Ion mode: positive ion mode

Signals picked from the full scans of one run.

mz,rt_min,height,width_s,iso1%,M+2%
877.187,3.88,2.9e2,3,47,31
532.991,3.88,2.5e2,3,-,-
193.122,3.91,4.9e2,3,13,-
209.151,3.92,1.8e2,3,-,-
404.146,3.97,7.1e2,3,22,-
225.072,3.97,6.0e2,3,16,-
440.034,3.97,3.2e2,4,-,-
441.037,3.97,2.6e2,3,-,-
208.068,3.97,1.9e2,4,-,-
425.079,3.97,1.7e2,4,-,-
411.081,3.97,1.5e2,4,26,-
757.210,3.98,1.9e3,3,38,12
208.066,3.98,1.6e2,5,-,-
207.136,4.00,1.5e2,6,25,-
209.151,4.02,1.7e2,3,-,-
1343.340,4.16,2.6e2,4,68,36
595.157,4.26,7.3e2,3,31,10
236.178,4.34,4.0e2,3,-,-
237.066,4.46,2.4e2,4,-,-
799.332,4.46,2.3e2,3,45,-
423.042,4.46,1.5e2,4,-,-
160.073,4.47,2.9e2,4,18,-
399.116,4.47,2.5e2,4,-,-
208.081,4.47,2.5e2,3,-,-
370.130,4.47,1.7e2,4,-,-
579.163,4.60,7.3e2,4,32,7
433.105,4.60,4.4e2,4,25,-
188.108,4.81,1.9e2,4,-,-
527.172,4.88,1.9e2,3,-,-
208.069,4.89,5.6e2,6,-,-
225.075,4.89,2.3e2,6,-,-
207.047,4.90,1.6e3,3,-,-
340.072,4.90,7.6e2,5,-,-
735.079,4.90,6.5e2,5,38,28
698.186,4.90,4.5e2,4,39,-
1415.237,4.90,4.5e2,4,70,38
1045.197,4.90,4.2e2,4,53,18
341.080,4.90,4.1e2,4,20,-
1076.159,4.90,3.9e2,5,73,30
323.071,4.90,3.2e2,3,21,-
207.412,4.90,3.1e2,4,-,-
175.035,4.90,2.9e2,5,15,-
1074.155,4.90,2.9e2,4,-,-
705.120,4.90,2.6e2,4,37,15
207.477,4.90,2.3e2,3,-,-
325.052,4.90,2.2e2,8,26,-
681.158,4.90,1.5e2,3,37,-
647.116,4.90,1.5e3,4,30,10
1075.156,4.90,9.0e2,4,49,31
703.140,4.90,2.2e2,4,40,-
679.143,4.90,1.7e2,4,60,-
392.038,4.90,1.7e2,5,-,-
207.054,4.97,1.3e3,4,-,-
358.108,4.97,5.5e2,4,-,-
435.020,4.97,3.0e2,5,-,-
734.074,4.97,2.3e2,9,-,-
436.023,4.97,1.6e2,10,27,15
395.003,4.98,2.3e2,5,25,-
222.092,5.20,1.2e3,6,-,-
384.144,5.20,9.1e2,5,21,14
847.247,5.20,3.7e2,4,39,-
204.085,5.20,1.9e2,5,15,13
408.105,5.20,1.9e2,6,22,-
124.110,5.21,3.1e2,5,11,-
223.100,5.21,1.8e2,5,-,-
437.056,5.22,4.4e2,5,32,15
518.020,5.22,2.8e2,6,28,51
575.169,5.42,6.9e2,6,32,8
202.122,5.71,2.8e2,6,14,10
369.111,5.73,2.1e2,8,21,6
809.321,5.75,1.5e2,6,46,20
236.105,5.89,1.7e3,8,-,-
398.158,5.89,1.5e3,8,24,16
875.276,5.89,7.8e2,7,40,34
451.070,5.89,5.7e2,10,30,-
138.125,5.89,4.0e2,8,15,-
237.114,5.89,3.4e2,8,-,-
238.109,5.89,2.5e2,9,-,-
218.100,5.89,2.4e2,9,16,12
478.117,5.89,1.6e2,6,28,19
202.124,5.89,1.6e2,10,-,-
414.157,5.89,1.6e2,9,-,-
532.036,5.90,3.8e2,9,25,48
422.120,5.92,2.1e2,9,22,-
158.959,8.15,2.7e2,291,-,-
105.069,8.90,2.1e2,14,13,-
387.171,8.91,1.4e3,27,30,8
404.201,8.91,2.7e2,11,29,-
121.063,8.92,1.5e2,13,-,-
418.216,8.93,2.5e2,35,-,-
418.213,9.03,2.1e2,4,-,-
149.952,14.16,1.6e2,347,-,-
256.260,14.65,1.6e2,15,-,-
282.271,14.98,9.1e2,14,-,-
283.279,14.98,2.5e2,14,15,-
482.447,15.18,2.0e2,7,-,-
480.448,15.20,1.6e2,8,-,-
141.982,15.25,1.5e2,51,-,-
111.014,15.26,9.4e2,98,-,-
112.014,15.26,5.4e2,52,-,-
100.507,15.26,3.0e2,46,-,-
139.987,15.26,3.0e2,56,-,-
184.984,15.26,2.4e2,95,-,-
111.521,15.26,2.0e2,48,-,-
480.443,15.26,1.6e2,16,-,-
528.411,15.30,1.5e2,6,-,-
482.459,15.32,2.0e2,21,-,-
492.445,15.33,1.6e2,69,-,-
494.462,15.34,1.8e2,29,-,-
506.461,15.36,1.7e2,75,-,-
484.379,15.38,1.6e2,32,-,-
496.473,15.40,2.1e2,21,-,-
510.491,15.42,1.7e2,12,-,-
482.448,15.51,2.0e2,4,-,-
494.463,15.61,1.9e2,18,-,-
508.477,15.63,2.2e2,58,-,-
520.476,15.63,2.0e2,62,-,-
440.358,15.63,1.7e2,21,-,-
496.475,15.65,2.1e2,15,-,-
528.412,15.65,1.7e2,21,-,-
532.476,15.65,1.6e2,22,-,-
512.507,15.67,1.6e2,26,-,-
480.444,15.69,1.6e2,28,-,-
572.472,15.72,1.9e2,11,-,-
512.515,15.72,1.6e2,6,-,-
578.549,15.74,1.6e2,5,-,-
566.554,15.74,1.5e2,4,-,-
528.416,15.76,1.9e2,3,-,-
537.508,15.79,1.6e2,20,-,-
482.438,15.80,2.4e2,10,-,-
523.485,15.80,1.8e2,8,-,-
454.389,15.80,1.7e2,8,-,-
540.538,15.82,1.7e2,38,-,-
574.523,15.83,1.7e2,40,-,-
510.490,15.84,2.5e2,53,-,-
562.523,15.84,2.1e2,48,-,-
536.509,15.85,2.6e2,36,-,-
534.492,15.85,2.3e2,79,-,-
570.462,15.85,2.1e2,53,-,-
395.215,15.85,1.7e2,7,32,-
529.421,15.85,1.7e2,9,-,-
560.508,15.85,1.6e2,28,-,-
546.492,15.86,1.6e2,52,-,-
551.521,15.86,1.6e2,46,-,-
524.508,15.87,2.5e2,48,-,-
552.537,15.88,2.3e2,33,-,-
529.427,15.88,1.7e2,4,-,-
408.923,15.88,1.7e2,7,23,-
658.510,15.88,1.7e2,12,-,-
550.522,15.89,2.6e2,85,-,-
548.507,15.89,2.3e2,45,-,-
480.431,15.89,1.7e2,8,-,-
588.539,15.89,1.6e2,16,-,-
526.523,15.89,1.6e2,20,-,-
592.571,15.89,1.6e2,17,-,-
522.493,15.90,2.6e2,57,-,-
509.468,15.90,1.5e2,3,-,-
538.523,15.91,2.5e2,56,-,-
494.455,15.91,1.7e2,53,-,-
537.504,15.91,1.6e2,17,-,-
580.563,15.91,1.6e2,9,51,-
560.505,15.93,1.6e2,16,-,-
519.453,15.96,1.6e2,14,-,-
526.425,15.97,1.6e2,16,-,-
658.506,15.97,1.6e2,3,-,-
614.496,15.98,2.0e2,14,-,-
564.539,15.99,2.4e2,64,-,-
548.510,15.99,2.3e2,9,-,-
540.533,15.99,1.8e2,4,-,-
573.469,15.99,1.5e2,5,-,-
401.282,16.00,1.6e2,26,-,-
588.531,16.02,1.6e2,4,-,-
482.426,16.03,2.3e2,26,-,-
536.506,16.03,2.3e2,34,-,-
284.290,16.04,3.5e2,8,25,-
588.536,16.04,1.5e2,23,-,-
572.464,16.05,2.1e2,5,-,-
311.310,16.06,2.7e2,7,-,-
576.538,16.06,2.1e2,28,-,-
508.473,16.06,1.8e2,26,-,-
586.501,16.06,1.6e2,4,-,-
310.302,16.07,9.6e2,8,-,-
531.413,16.07,3.3e2,7,-,-
521.464,16.08,1.6e2,5,-,-
552.541,16.10,2.4e2,6,-,-
592.567,16.10,2.1e2,39,52,-
554.552,16.13,1.7e2,26,-,-
531.424,16.16,2.4e2,5,-,-
496.468,16.17,1.6e2,5,-,-
614.503,16.18,2.1e2,9,60,-
566.554,16.18,2.1e2,53,-,-
507.456,16.18,1.5e2,63,-,-
527.423,16.19,1.5e2,19,-,-
578.554,16.20,2.3e2,38,-,-
560.501,16.20,1.6e2,37,-,-
468.399,16.20,1.6e2,5,-,-
594.578,16.20,1.5e2,10,-,-
531.435,16.21,2.0e2,6,-,-
445.324,16.21,1.7e2,37,-,-
576.536,16.22,2.0e2,19,-,-
